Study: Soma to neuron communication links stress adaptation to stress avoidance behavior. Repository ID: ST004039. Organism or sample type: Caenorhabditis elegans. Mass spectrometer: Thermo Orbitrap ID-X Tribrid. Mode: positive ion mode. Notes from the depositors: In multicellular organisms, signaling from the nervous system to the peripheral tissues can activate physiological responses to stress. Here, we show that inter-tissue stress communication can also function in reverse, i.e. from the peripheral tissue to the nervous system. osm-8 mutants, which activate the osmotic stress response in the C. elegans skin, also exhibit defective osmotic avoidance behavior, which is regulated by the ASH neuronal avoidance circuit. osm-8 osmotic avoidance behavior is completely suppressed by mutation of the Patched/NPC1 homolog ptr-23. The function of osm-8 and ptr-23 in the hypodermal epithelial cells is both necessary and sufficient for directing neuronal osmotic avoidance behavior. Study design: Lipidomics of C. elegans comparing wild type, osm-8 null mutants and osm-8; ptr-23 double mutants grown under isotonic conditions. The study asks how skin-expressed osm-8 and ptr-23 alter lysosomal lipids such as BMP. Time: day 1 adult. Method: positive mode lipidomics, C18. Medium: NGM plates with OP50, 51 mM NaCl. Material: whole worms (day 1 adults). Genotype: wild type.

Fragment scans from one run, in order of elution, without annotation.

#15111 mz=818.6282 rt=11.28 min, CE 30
Mass      Relative
86.096    293
146.982   969
184.073   504
603.536   68
613.523   262
635.501   999
635.631   65
636.506   124
759.493   395
760.507   71

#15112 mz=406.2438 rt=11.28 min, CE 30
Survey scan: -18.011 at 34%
Mass      Relative
78.872    999
83.114    882
118.974   993
269.089   965

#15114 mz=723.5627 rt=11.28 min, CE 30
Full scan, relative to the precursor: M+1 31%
Mass      Relative
114.998   55
184.073   999
185.076   230
186.078   201
222.825   48
537.106   49
570.594   59

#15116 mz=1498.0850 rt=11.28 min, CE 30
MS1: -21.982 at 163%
Mass      Relative
184.073   999
185.077   55
746.569   56
747.579   61

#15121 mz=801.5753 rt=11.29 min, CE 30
Mass      Relative
112.015   128
146.981   177
184.073   999
185.077   225
228.977   113
400.367   115
603.530   136
695.872   100

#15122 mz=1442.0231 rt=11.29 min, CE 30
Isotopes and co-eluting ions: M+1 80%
Mass      Relative
184.074   242
327.291   382
376.003   82
549.488   846
611.503   999
612.507   117
711.572   99
1165.816  88

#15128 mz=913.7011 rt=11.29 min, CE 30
Mass      Relative
184.074   999
241.157   167

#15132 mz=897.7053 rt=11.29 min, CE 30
Mass      Relative
161.214   833
263.707   767
389.570   999
662.547   904

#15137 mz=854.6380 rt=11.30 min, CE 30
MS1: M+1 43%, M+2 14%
Mass      Relative
103.991   61
184.073   999
684.815   69

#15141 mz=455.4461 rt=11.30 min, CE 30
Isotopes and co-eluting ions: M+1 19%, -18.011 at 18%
Mass      Relative
51.307    706
81.435    776
121.873   839
180.256   876
192.467   849
276.795   717
368.671   999

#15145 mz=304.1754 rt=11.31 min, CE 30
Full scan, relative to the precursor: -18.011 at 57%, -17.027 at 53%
Mass      Relative
69.971    932
87.829    934
231.156   999

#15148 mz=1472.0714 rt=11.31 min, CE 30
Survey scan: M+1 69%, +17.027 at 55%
Mass      Relative
184.073   999
293.160   78
415.244   75
583.822   73
720.554   96

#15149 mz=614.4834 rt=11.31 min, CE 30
Mass      Relative
79.711    406
82.657    450
87.723    474
88.139    379
89.060    647
121.539   391
127.426   423
133.086   999
133.414   442
362.382   427
376.472   490

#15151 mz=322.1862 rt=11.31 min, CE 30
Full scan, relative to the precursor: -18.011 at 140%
Mass      Relative
51.517    605
64.169    638
71.278    790
90.764    754
103.278   640
107.036   628
114.877   785
228.314   999

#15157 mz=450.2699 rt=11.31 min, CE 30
Mass      Relative
53.498    865
55.105    860
56.114    940
72.946    999
124.091   905
136.392   979

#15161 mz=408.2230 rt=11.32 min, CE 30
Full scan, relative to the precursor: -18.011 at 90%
Mass      Relative
56.271    923
56.334    836
65.103    722
71.825    890
72.324    852
120.101   794
183.368   869
188.756   806
355.291   999

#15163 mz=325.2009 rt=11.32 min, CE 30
Mass      Relative
62.595    748
272.901   868
311.663   999

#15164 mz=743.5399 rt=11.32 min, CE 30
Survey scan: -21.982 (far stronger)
Mass      Relative
78.899    305
141.944   355
146.982   451
184.075   425
262.721   352
268.928   299
575.501   999

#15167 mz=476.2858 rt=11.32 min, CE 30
Mass      Relative
100.194   878
105.454   999
229.557   882
441.196   940

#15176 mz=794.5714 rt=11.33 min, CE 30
Mass      Relative
86.096    70
146.982   84
170.058   146
184.073   999
339.290   99
352.677   61
625.519   214

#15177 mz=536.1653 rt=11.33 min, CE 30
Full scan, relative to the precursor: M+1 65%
Mass      Relative
70.104    312
148.900   336
149.044   455
165.069   375
200.237   348
281.052   569
299.061   999

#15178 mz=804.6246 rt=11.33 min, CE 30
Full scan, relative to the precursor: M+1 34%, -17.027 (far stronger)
Mass      Relative
182.874   66
184.073   999
229.933   61
746.578   87

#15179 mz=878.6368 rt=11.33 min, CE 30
Mass      Relative
104.121   241
106.676   243
184.074   999
256.443   249
439.146   245

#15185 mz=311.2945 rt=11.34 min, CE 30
Mass      Relative
81.082    927
85.191    976
91.654    999
124.416   977

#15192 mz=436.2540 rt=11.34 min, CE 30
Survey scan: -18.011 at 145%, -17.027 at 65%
Mass      Relative
60.418    999
84.157    969
111.319   902
135.030   952
160.921   960

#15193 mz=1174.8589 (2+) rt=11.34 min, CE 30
Mass      Relative
184.074   999
191.287   203
191.314   195
205.417   201
495.384   225
689.216   238
806.573   224
1463.806  222

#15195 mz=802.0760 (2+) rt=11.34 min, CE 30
Mass      Relative
184.073   999
204.976   176
227.806   165
603.535   350
692.740   199
746.285   194

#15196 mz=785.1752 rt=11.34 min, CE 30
Mass      Relative
184.073   999
185.077   44

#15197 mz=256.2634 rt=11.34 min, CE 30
Mass      Relative
89.901    227
96.104    244
164.823   277
221.116   258
256.264   999

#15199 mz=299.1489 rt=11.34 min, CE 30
Mass      Relative
63.155    946
175.058   909
204.011   979
259.508   999
